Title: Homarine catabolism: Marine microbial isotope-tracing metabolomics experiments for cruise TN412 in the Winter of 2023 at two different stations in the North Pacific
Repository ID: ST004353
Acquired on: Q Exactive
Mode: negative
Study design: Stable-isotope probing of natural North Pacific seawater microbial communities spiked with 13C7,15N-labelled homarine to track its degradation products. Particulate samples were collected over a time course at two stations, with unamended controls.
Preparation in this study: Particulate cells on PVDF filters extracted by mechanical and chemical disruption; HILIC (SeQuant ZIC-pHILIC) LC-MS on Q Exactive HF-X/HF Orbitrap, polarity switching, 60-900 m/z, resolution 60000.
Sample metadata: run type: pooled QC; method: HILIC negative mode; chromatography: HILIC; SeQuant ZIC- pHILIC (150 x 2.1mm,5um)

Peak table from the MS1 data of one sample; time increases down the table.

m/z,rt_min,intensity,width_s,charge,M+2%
200.094,2.61,4.4e5,4,-,-
133.040,2.61,3.7e5,4,-,-
202.073,2.61,3.5e5,6,-,-
161.046,2.61,3.5e5,6,-,-
225.089,2.61,3.4e5,5,-,-
160.062,2.61,3.4e5,5,-,-
119.024,2.61,2.9e5,6,-,-
216.089,2.61,2.8e5,6,-,-
190.073,2.61,2.7e5,6,-,-
184.062,2.61,2.6e5,5,-,-
179.057,2.61,2.6e5,4,-,-
98.024,2.61,2.6e5,6,-,-
146.035,2.61,2.5e5,8,-,-
100.984,2.61,2.4e5,68,-,-
191.093,2.61,2.3e5,6,-,-
166.061,2.61,2.3e5,4,-,-
94.040,2.61,2.2e5,5,-,-
133.059,2.61,2.2e5,5,-,-
201.078,2.61,2.1e5,6,-,-
158.046,2.61,2.1e5,6,-,-
110.043,2.61,2.0e5,6,-,-
94.004,2.61,2.0e5,4,-,-
148.062,2.61,1.9e5,7,-,-
228.089,2.61,1.8e5,7,-,-
84.019,2.61,1.8e5,12,-,-
149.082,2.61,1.8e5,5,-,-
119.048,2.61,1.8e5,4,-,-
178.062,2.61,1.8e5,5,-,-
143.035,2.61,1.7e5,4,-,-
127.050,2.61,1.7e5,7,-,-
137.046,2.61,1.7e5,5,-,-
112.040,2.61,1.6e5,4,-,-
223.074,2.61,1.6e5,6,-,-
109.051,2.61,1.5e5,6,-,-
117.020,2.61,1.5e5,6,-,-
255.100,2.61,1.4e5,5,-,-
243.100,2.61,1.4e5,5,-,-
227.105,2.61,1.4e5,6,-,-
230.105,2.61,1.4e5,6,-,-
176.082,2.61,1.4e5,16,-,-
237.089,2.61,1.4e5,5,-,-
229.084,2.61,1.3e5,6,-,-
146.046,2.61,1.3e5,5,-,-
169.051,2.61,1.3e5,7,-,-
205.073,2.61,1.2e5,7,-,-
110.024,2.61,1.2e5,5,-,-
108.032,2.61,1.2e5,4,-,-
178.073,2.61,1.1e5,6,-,-
257.116,2.61,1.1e5,6,-,-
110.071,2.61,1.1e5,7,-,-
182.047,2.61,1.0e5,6,-,-
252.100,2.61,1.0e5,6,-,-
168.077,2.61,9.7e4,6,-,-
126.030,2.61,9.7e4,6,-,-
192.089,2.61,9.4e4,5,-,-
72.992,2.61,9.4e4,7,-,-
172.051,2.61,9.4e4,8,-,-
176.093,2.61,9.2e4,5,-,-
152.082,2.61,9.0e4,6,-,-
215.093,2.61,8.8e4,7,-,-
141.066,2.61,8.5e4,6,-,-
176.046,2.61,8.4e4,12,-,-
207.088,2.61,8.4e4,6,-,-
217.084,2.61,8.3e4,5,-,-
179.093,2.61,8.1e4,6,-,-
61.027,2.61,8.1e4,17,-,-
170.046,2.61,8.0e4,15,-,-
115.050,2.61,8.0e4,59,-,-
149.035,2.61,7.9e4,4,-,-
219.088,2.61,7.7e4,6,-,-
187.098,2.61,7.0e4,43,-,-
224.094,2.61,6.7e4,36,-,-
93.020,2.61,6.5e4,9,-,-
170.072,2.61,6.4e4,6,-,-
73.016,2.61,6.4e4,6,-,-
251.105,2.61,6.2e4,6,-,-
151.070,2.61,6.1e4,17,-,-
269.116,2.61,6.1e4,10,-,-
87.008,2.61,6.0e4,6,-,-
160.087,2.61,5.8e4,16,-,-
164.057,2.61,5.7e4,6,-,-
177.041,2.61,5.7e4,29,-,-
253.120,2.61,5.5e4,12,-,-
174.041,2.61,5.3e4,7,-,-
197.058,2.61,4.7e4,5,-,-
164.899,2.64,5.0e4,5,-,-
162.902,2.67,6.4e4,7,-,-
103.029,2.75,5.6e4,71,-,-
108.032,2.77,4.8e4,25,-,-
252.101,2.78,4.9e4,14,-,-
266.116,2.78,4.7e4,6,-,-
214.109,2.78,4.6e4,9,-,-
121.028,2.80,3.4e5,7,-,-
78.918,2.81,5.6e4,10,-,-
114.019,2.83,1.3e5,25,-,-
117.928,2.84,5.6e4,30,-,-
107.060,2.84,5.2e4,35,-,-
240.089,2.84,4.8e4,14,-,-
124.059,2.88,4.9e4,32,-,-
146.965,2.89,6.9e4,40,-,-
